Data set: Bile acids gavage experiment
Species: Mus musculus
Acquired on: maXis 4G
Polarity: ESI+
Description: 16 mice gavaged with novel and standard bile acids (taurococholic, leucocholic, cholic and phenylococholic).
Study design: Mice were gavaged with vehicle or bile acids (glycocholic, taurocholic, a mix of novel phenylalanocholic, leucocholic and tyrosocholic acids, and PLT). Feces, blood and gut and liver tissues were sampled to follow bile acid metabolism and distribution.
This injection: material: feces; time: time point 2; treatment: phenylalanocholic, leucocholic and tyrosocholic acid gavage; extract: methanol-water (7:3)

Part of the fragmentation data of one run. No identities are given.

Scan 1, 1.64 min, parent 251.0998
91.0609 7
95.0432 7
120.0861 9
133.0698 7
136.9284 9
146.9171 7
152.0609 9
174.9907 10
180.9253 11
187.0654 9
189.9839 10
194.9910 7
198.9359 19
199.9288 8
208.9285 10
216.9371 22
230.9247 7
234.9527 100

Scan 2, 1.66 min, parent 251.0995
106.0064 5
114.0576 5
116.0962 5
116.9365 9
123.9571 6
133.8714 6
142.9790 7
146.9953 5
168.9304 6
169.0329 7
174.9885 11
180.9208 12
186.9430 6
190.9616 5
198.9289 27
207.1131 5
216.9355 20
234.9503 100

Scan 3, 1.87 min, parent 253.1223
84.9641 10
120.0853 9
127.0103 6
131.0749 8
138.9755 9
148.0778 5
163.0303 7
166.0225 5
175.0887 6
181.0425 7
198.9317 20
200.9252 6
203.0560 5
216.9344 14
218.9398 7
234.9526 100
235.9483 7
236.9584 6

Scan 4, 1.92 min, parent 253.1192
129.1061 11
134.9445 5
145.0241 5
157.0160 5
163.0336 8
168.9997 5
174.9896 11
176.0667 8
180.9247 8
181.0426 10
184.9757 7
186.8852 6
198.9234 21
208.9316 6
216.9426 15
234.9522 100
235.9502 10
236.9460 12

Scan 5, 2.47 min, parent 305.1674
95.0468 5
110.0757 8
133.0728 6
136.0634 5
136.0958 6
137.1102 100
148.0755 5
156.0359 5
187.1317 6
189.0127 5
205.1702 11
214.0942 7
215.0555 5
220.1866 8
221.1642 36
263.9090 6
264.2092 18
266.1858 10

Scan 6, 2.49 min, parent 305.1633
91.0598 12
95.0646 9
110.0776 13
136.0779 22
137.1089 100
147.0472 13
186.0872 11
201.1184 10
217.1313 11
220.1795 13
221.1671 36
222.1993 10
245.1278 8
262.1901 24
263.9012 13
264.2069 59
266.1847 58
290.1910 11

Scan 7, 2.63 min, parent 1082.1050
144.0530 6
144.0834 100
145.0872 13
161.1094 55
162.1123 4
204.0877 5
230.0836 6
316.1394 3
387.2209 3
484.2137 4
487.1718 4
564.2156 4
583.2594 4
609.2352 4
676.4572 4
709.2812 5
969.3178 4
1021.2097 5

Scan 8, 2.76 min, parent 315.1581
84.0878 15
107.0496 8
110.0751 19
134.0992 100
135.1040 15
170.0975 9
195.1152 9
200.1269 12
215.1430 8
216.1013 17
216.1235 15
218.1511 11
239.1071 8
249.0991 9
263.1140 11
285.1385 9
297.1378 12
313.1711 9

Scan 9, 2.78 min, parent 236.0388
107.0545 13
110.0651 6
116.0533 9
122.0640 6
134.0616 7
144.0467 15
146.0623 10
162.0574 100
163.0628 14
164.0712 15
200.0041 7
202.0175 9
208.0604 8
218.0113 7
220.0295 15
228.0209 6
228.0575 9
233.9865 8

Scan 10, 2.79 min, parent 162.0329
79.0591 7
89.0448 70
91.0603 8
106.0714 9
107.0540 16
115.0459 5
116.0534 100
117.0586 21
119.0509 7
126.0386 7
133.0522 14
134.0630 48
135.0652 6
143.0402 18
144.0464 76
145.0481 10
146.0612 11
154.0428 4

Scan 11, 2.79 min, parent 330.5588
162.0569 100
163.0607 9
164.0704 7
202.0190 3
208.0613 30
209.0666 4
220.0276 4
236.0237 4
238.0395 10
246.0074 11
254.0341 10
256.0485 17
264.0167 10
282.0269 51
283.0312 6
300.0378 25

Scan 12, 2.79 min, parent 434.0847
162.0569 50
163.0584 5
208.0612 96
209.0645 9
230.0426 100
246.0067 5
264.0163 5
282.0285 30
300.0376 14
427.0793 4

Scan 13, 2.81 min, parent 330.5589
162.0568 100
163.0603 10
164.0704 3
190.0501 5
202.0206 3
208.0616 20
210.0444 5
220.0285 4
228.0543 6
238.0390 10
246.0074 12
254.0340 9
256.0485 21
264.0173 15
282.0274 68
283.0311 7
300.0383 14

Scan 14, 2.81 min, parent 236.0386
116.0527 7
134.0638 11
136.0784 6
144.0461 14
162.0568 100
163.0601 13
174.0224 11
192.0331 6
200.0026 8
202.0173 6
208.0615 4
210.0417 9
220.0305 11
226.0365 4
228.0552 8

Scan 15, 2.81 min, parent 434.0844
162.0568 33
163.0600 4
190.0509 13
208.0609 35
209.0637 4
230.0425 100
246.0067 4
264.0173 4
282.0277 24
300.0395 5

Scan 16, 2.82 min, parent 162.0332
89.0438 35
90.0470 4
91.0585 3
106.0700 5
107.0542 10
116.0530 100
117.0590 14
133.0556 9
134.0636 39
135.0658 4
144.0477 56
145.0526 11
148.0073 5

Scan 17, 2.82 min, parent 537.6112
162.0569 37
163.0592 4
190.0513 27
191.0533 3
208.0612 100
209.0645 12
282.0284 8
453.0591 68
454.0616 17
455.0652 4
471.0691 25
472.0712 7

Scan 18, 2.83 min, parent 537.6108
162.0569 60
163.0596 6
190.0507 43
191.0549 6
208.0608 100
209.0635 14
282.0295 17
300.0374 4
453.0580 84
454.0616 18
455.0623 4
471.0680 30
472.0711 8

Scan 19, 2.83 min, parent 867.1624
208.0609 7
453.0584 100
454.0622 22
455.0615 3
471.0688 37
472.0728 9

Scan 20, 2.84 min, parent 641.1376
162.0567 14
190.0509 24
208.0609 100
209.0652 12
230.0425 13
331.0629 4
453.0585 63
454.0624 14
471.0689 24
472.0768 6

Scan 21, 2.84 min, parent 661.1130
162.0571 12
190.0502 9
208.0599 15
246.0052 10
264.0186 11
282.0275 98
283.0311 10
300.0379 17
453.0571 100
454.0611 24
471.0693 37
472.0740 7

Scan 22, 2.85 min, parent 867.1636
208.0600 9
453.0581 100
454.0627 22
455.0626 4
471.0689 43
472.0707 8

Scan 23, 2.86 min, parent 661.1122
162.0565 14
163.0615 4
190.0517 11
208.0602 19
209.0644 5
246.0099 12
264.0190 15
282.0277 80
283.0276 7
286.0257 4
300.0373 14
453.0582 100
454.0586 25
455.0662 4
471.0664 39
472.0739 7

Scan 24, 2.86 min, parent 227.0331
116.0534 16
134.0633 19
136.0788 4
144.0453 15
145.0517 4
148.0428 5
162.0570 100
163.0618 9
164.0695 3
184.0104 3
192.0379 5
200.0054 8
202.0204 8
208.0320 6
210.0450 16
211.0457 4
220.0288 13

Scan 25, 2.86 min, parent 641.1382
162.0565 23
190.0507 20
191.0545 3
195.0666 3
208.0607 100
209.0641 9
213.1615 3
230.0411 26
260.1086 3
437.0884 6
453.0578 39
454.0584 10
471.0681 24
472.0602 4

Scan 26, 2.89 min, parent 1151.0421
138.0577 4
208.0639 11
230.0415 100
231.0459 17
231.1668 6
259.0858 4
263.1041 4
271.0787 8
302.1227 4
409.2587 4
447.1928 4
548.2875 4
703.7874 4
736.6130 5
814.1765 4
899.8287 4
944.0026 9
1098.0322 5

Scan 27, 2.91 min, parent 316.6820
111.0578 4
132.0471 5
150.0580 4
202.0980 5
216.1216 3
231.0756 17
233.1425 9
242.0964 3
259.1197 23
277.1285 100
284.1109 12
302.1233 39

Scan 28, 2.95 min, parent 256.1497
94.0703 7
96.0854 5
97.0893 5
107.0852 5
108.0869 6
110.0994 6
112.1161 4
124.1129 5
155.0846 5
180.1401 7
192.1788 9
199.0770 7
220.1700 78
221.1757 10
225.0566 20
236.1694 6
238.1790 100
239.1853 22

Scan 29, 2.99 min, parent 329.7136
86.1011 34
105.0616 13
116.0740 13
120.0839 36
130.0992 9
132.0485 100
133.0510 11
156.1144 13
158.0942 16
173.1268 19
175.1215 42
185.1670 10
212.1411 17
216.1148 10
240.1336 17
241.1337 10
244.1083 53
271.1756 21

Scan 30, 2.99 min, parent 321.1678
84.0849 22
104.0570 17
129.1039 21
130.0910 20
131.0929 13
136.0783 71
146.0643 21
147.1165 34
160.0790 17
162.0567 13
178.0863 14
188.0708 14
223.1102 100
224.1079 12
231.0791 11
251.1015 15
277.1257 12
300.1232 11
